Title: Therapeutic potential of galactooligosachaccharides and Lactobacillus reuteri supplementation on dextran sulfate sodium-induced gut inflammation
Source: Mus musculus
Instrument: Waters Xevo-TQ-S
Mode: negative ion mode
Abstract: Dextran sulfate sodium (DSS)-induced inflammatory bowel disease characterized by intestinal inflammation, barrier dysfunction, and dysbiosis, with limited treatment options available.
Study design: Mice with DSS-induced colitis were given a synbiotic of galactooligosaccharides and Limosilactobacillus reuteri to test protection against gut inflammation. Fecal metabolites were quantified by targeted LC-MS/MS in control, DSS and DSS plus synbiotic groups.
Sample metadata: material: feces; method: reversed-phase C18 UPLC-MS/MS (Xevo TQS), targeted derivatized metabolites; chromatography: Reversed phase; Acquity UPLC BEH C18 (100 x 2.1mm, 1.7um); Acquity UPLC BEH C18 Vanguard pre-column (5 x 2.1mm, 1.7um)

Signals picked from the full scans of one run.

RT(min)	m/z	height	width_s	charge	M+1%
8.25	264.100	3.6e5	2	-	-
8.28	550.100	1.6e4	3	-	-
8.29	357.400	1.4e6	3	-	-
8.29	278.100	9.3e3	2	-	-
8.30	281.100	6.9e3	3	-	-
8.32	547.200	4.1e3	2	-	-
8.33	599.000	3.4e4	2	-	-
8.33	528.000	3.0e5	3	-	-
8.33	526.080	8.0e3	3	-	-
8.35	264.100	1.1e4	2	-	-
8.37	540.000	1.2e5	4	-	-
8.39	278.100	5.1e3	2	-	-
8.40	357.400	2.3e4	3	-	-
8.45	547.200	7.5e3	2	-	-
8.47	278.100	3.8e3	3	-	-
8.48	526.080	4.7e4	4	-	-
8.48	540.000	9.2e4	5	-	-
8.49	528.000	3.6e5	3	-	-
8.50	603.000	2.9e4	2	-	-
8.50	599.000	1.9e4	2	-	-
8.51	357.400	1.8e3	2	-	-
8.52	264.100	3.8e4	2	-	-
8.54	599.000	8.8e3	2	-	-
8.56	643.200	1.0e6	5	-	-
8.58	526.080	1.5e4	3	-	-
8.61	264.100	3.3e4	2	-	-
8.61	542.200	2.3e6	4	-	-
8.61	550.100	1.1e3	1	-	-
8.62	547.200	1.6e3	2	-	-
8.65	528.000	2.6e4	2	-	-
8.66	278.100	4.9e4	5	-	-
8.66	357.400	1.8e3	2	-	-
8.69	526.080	1.4e4	2	-	-
8.69	550.100	7.5e3	2	-	-
8.70	498.100	5.8e3	2	-	-
8.72	264.100	1.1e4	1	-	-
8.72	547.200	5.2e3	3	-	-
8.73	540.000	1.2e5	3	-	-
8.73	528.000	2.2e4	1	-	-
8.74	564.100	7.2e3	2	-	-
8.78	281.100	4.2e3	2	-	-
8.79	264.100	6.8e4	3	-	-
8.80	542.200	2.2e6	4	-	-
8.80	502.100	1.2e6	3	-	-
8.80	498.100	2.6e4	4	-	-
8.83	526.080	5.0e3	1	-	-
8.84	278.100	1.6e4	1	-	-
8.85	528.000	1.1e4	2	-	-
8.88	264.100	5.7e4	3	-	-
8.88	281.100	7.3e3	1	-	-
8.89	528.000	8.3e3	3	-	-
8.90	357.400	3.3e3	2	-	-
8.91	498.100	7.8e3	2	-	-
8.92	278.100	1.2e4	2	-	-
8.93	281.100	7.0e3	2	-	-
8.94	564.100	4.8e3	1	-	-
8.96	540.000	1.4e5	5	-	-
8.96	643.200	3.2e6	3	-	-
8.96	526.080	2.7e4	3	-	-
8.96	528.000	1.2e4	2	-	-
8.96	502.100	6.3e3	3	-	-
8.97	606.240	2.9e4	2	-	-
9.00	542.200	1.3e7	4	-	-
9.04	278.100	3.0e5	3	-	-
9.04	528.000	8.7e4	3	-	-
9.05	357.400	1.5e4	2	-	-
9.07	264.100	2.9e4	2	-	-
9.07	502.100	1.9e4	2	-	-
9.08	526.080	6.9e3	1	-	-
9.10	547.200	8.2e4	3	-	-
9.12	528.000	1.8e4	2	-	-
9.12	526.080	1.1e4	2	-	-
9.15	264.100	6.1e3	1	-	-
9.16	498.100	3.6e4	2	-	-
9.17	357.400	7.4e3	1	-	-
9.19	278.100	2.2e4	4	-	-
9.19	264.100	4.1e4	3	-	-
9.20	542.200	8.7e6	3	-	-
9.20	281.100	9.1e3	2	-	-
9.21	528.000	2.3e4	2	-	-
9.24	583.000	5.3e3	2	-	-
9.25	540.000	9.7e5	4	-	-
9.28	526.080	1.9e4	1	-	-
9.29	281.100	8.6e2	1	-	-
9.31	550.100	1.7e6	3	-	-
9.31	564.100	1.2e4	3	-	-
9.32	599.000	6.3e3	1	-	-
9.34	357.400	6.2e3	5	-	-
9.34	547.200	2.1e3	1	-	-
9.34	281.100	5.0e2	2	-	-
9.36	278.100	1.4e4	3	-	-
9.37	264.100	1.1e4	2	-	-
9.39	526.080	5.4e3	3	-	-
9.41	550.100	3.0e6	4	-	-
9.41	663.270	1.7e4	2	-	-
9.43	357.400	7.9e3	2	-	-
9.44	542.200	2.0e5	4	-	-
9.44	281.100	1.5e3	1	-	-
9.45	278.100	2.4e4	1	-	-
9.48	583.000	6.7e3	2	-	-
9.50	540.000	1.8e5	8	-	-
9.50	663.270	9.9e3	3	-	-
9.51	264.100	2.8e5	3	-	-
9.53	528.000	4.3e5	3	-	-
9.53	526.080	3.0e5	4	-	-
9.54	278.100	3.8e4	2	-	-
9.55	564.100	2.1e4	2	-	-
9.57	663.270	8.7e3	2	-	-
9.64	357.400	2.6e5	3	-	-
9.66	526.080	2.3e5	3	-	-
9.67	550.100	7.7e3	3	-	-
9.69	528.000	1.4e4	4	-	-
9.70	264.100	2.0e4	3	-	-
9.70	564.100	6.4e3	3	-	-
9.76	357.400	1.5e4	3	-	-
9.78	663.270	1.0e4	4	-	-
9.78	542.200	3.9e5	4	-	-
9.80	603.000	1.6e6	3	-	-
9.81	281.100	9.6e5	3	-	-
9.82	278.100	3.1e5	4	-	-
9.84	528.000	8.1e4	3	-	-
9.85	526.080	6.0e5	3	-	-
9.85	264.100	2.3e4	2	-	-
9.90	360.400	2.6e3	1	-	-
9.93	550.100	3.8e3	1	-	-
9.93	599.000	7.9e2	2	-	-
9.94	540.000	1.4e5	4	-	-
9.95	542.200	1.1e6	3	-	-
9.95	583.000	6.2e3	2	-	-
9.96	357.400	1.4e6	4	-	-
9.96	264.100	9.4e3	2	-	-
9.97	599.000	1.2e3	1	-	-
9.98	550.100	5.7e3	3	-	-
9.98	547.200	4.9e2	2	-	-
9.99	564.100	7.6e3	3	-	-
10.01	278.100	1.8e4	3	-	-
10.01	583.000	3.5e3	3	-	-
10.02	526.080	3.1e5	3	-	-
10.02	264.100	2.0e3	2	-	-
10.04	663.270	1.2e4	2	-	-
10.05	540.000	3.0e5	3	-	-
10.06	281.100	3.7e4	3	-	-
